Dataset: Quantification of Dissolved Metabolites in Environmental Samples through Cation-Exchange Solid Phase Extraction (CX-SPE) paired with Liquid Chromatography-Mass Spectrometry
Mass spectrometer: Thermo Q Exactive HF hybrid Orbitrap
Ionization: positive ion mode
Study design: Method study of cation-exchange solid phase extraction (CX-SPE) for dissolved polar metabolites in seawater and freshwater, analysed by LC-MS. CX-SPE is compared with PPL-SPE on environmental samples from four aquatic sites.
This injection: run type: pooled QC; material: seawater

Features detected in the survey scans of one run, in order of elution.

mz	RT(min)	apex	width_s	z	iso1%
222.113	6.20	3.0e4	48	-	-
247.166	6.20	2.2e4	32	-	-
204.124	6.20	1.7e4	8	-	-
668.157	6.22	4.9e4	25	-	-
297.049	6.22	2.5e4	20	-	-
268.155	6.22	2.0e4	24	-	-
304.176	6.22	1.9e4	8	-	-
182.118	6.22	1.7e4	26	-	-
137.082	6.23	2.0e4	20	-	-
243.149	6.25	3.0e4	62	-	-
156.102	6.25	3.0e4	51	-	-
541.147	6.25	2.3e4	8	-	-
145.076	6.25	2.1e4	10	-	-
310.311	6.25	1.7e4	10	-	-
244.118	6.25	1.7e4	8	-	-
105.045	6.26	1.2e5	23	-	-
170.027	6.26	2.3e4	12	-	-
406.057	6.26	1.8e4	12	-	-
198.113	6.28	2.3e4	24	-	-
212.164	6.28	1.7e4	13	-	-
220.170	6.29	1.7e4	5	-	-
142.086	6.31	5.8e4	78	-	-
168.065	6.31	2.0e4	16	-	-
127.073	6.32	1.1e5	43	-	-
380.174	6.32	5.3e4	60	-	-
290.072	6.32	2.9e4	11	-	-
371.327	6.32	2.8e4	37	-	-
256.264	6.32	2.4e4	22	-	-
108.045	6.32	2.2e4	17	-	-
106.065	6.32	2.1e4	8	-	-
287.007	6.34	1.5e5	17	-	-
195.027	6.34	9.8e4	25	-	-
424.186	6.34	9.5e4	221	-	-
446.990	6.34	3.6e4	13	-	-
468.972	6.34	3.4e4	15	-	-
261.955	6.34	2.9e4	15	-	-
398.374	6.34	2.2e4	8	-	-
164.107	6.34	2.0e4	46	-	-
457.069	6.36	1.3e5	22	1	18
318.123	6.36	1.0e5	19	-	-
202.017	6.36	7.6e4	11	-	-
198.185	6.36	2.4e4	19	-	-
109.102	6.36	2.3e4	80	-	-
155.082	6.36	2.0e4	30	-	-
145.076	6.36	2.0e4	5	-	-
425.008	6.36	1.9e4	5	-	-
368.050	6.37	2.1e4	8	-	-
216.096	6.39	2.6e4	72	-	-
219.142	6.42	2.2e5	37	1	9
336.148	6.42	3.5e4	67	-	-
680.060	6.43	2.8e4	18	-	-
113.060	6.43	2.2e4	68	-	-
162.055	6.43	2.2e4	21	-	-
136.076	6.43	2.0e4	34	-	-
646.174	6.43	1.9e4	16	-	-
159.031	6.43	1.8e4	8	-	-
91.095	6.45	3.1e4	41	-	-
302.139	6.45	2.0e4	13	-	-
394.190	6.47	4.3e4	65	-	-
195.113	6.47	2.1e4	32	-	-
331.063	6.47	2.0e4	4	-	-
137.082	6.47	2.0e4	7	-	-
177.114	6.48	1.7e4	20	-	-
556.661	6.50	1.9e4	7	-	-
196.097	6.50	1.7e4	6	-	-
136.051	6.51	1.6e5	20	-	-
385.197	6.51	2.1e4	14	-	-
172.097	6.51	1.8e4	23	-	-
89.060	6.51	1.8e4	26	-	-
170.118	6.53	2.8e4	76	-	-
158.096	6.53	2.2e4	43	-	-
252.138	6.53	2.2e4	20	-	-
170.081	6.54	2.6e4	24	-	-
318.300	6.54	2.0e4	25	-	-
179.064	6.54	1.9e4	5	-	-
164.118	6.54	1.8e4	14	-	-
161.096	6.54	1.8e4	11	-	-
100.040	6.54	1.7e4	15	-	-
127.062	6.56	1.8e4	11	-	-
151.033	6.58	2.8e4	37	-	-
371.229	6.58	2.1e4	8	-	-
324.077	6.58	1.8e4	22	-	-
493.327	6.58	1.7e4	12	-	-
422.184	6.59	9.2e4	166	-	-
185.165	6.59	4.6e4	39	-	-
372.961	6.59	2.5e4	56	-	-
89.108	6.59	2.4e4	38	-	-
101.035	6.59	2.0e4	18	-	-
95.050	6.59	2.0e4	24	-	-
255.207	6.59	1.8e4	11	-	-
212.164	6.59	1.7e4	33	-	-
314.179	6.61	2.4e4	61	-	-
198.185	6.61	2.2e4	36	-	-
67.030	6.61	2.2e4	74	-	-
506.040	6.61	1.9e4	7	-	-
90.055	6.61	1.9e4	23	-	-
191.129	6.61	1.7e4	9	-	-
415.132	6.62	4.5e4	17	-	-
541.148	6.62	3.4e4	19	-	-
111.075	6.62	1.9e4	26	-	-
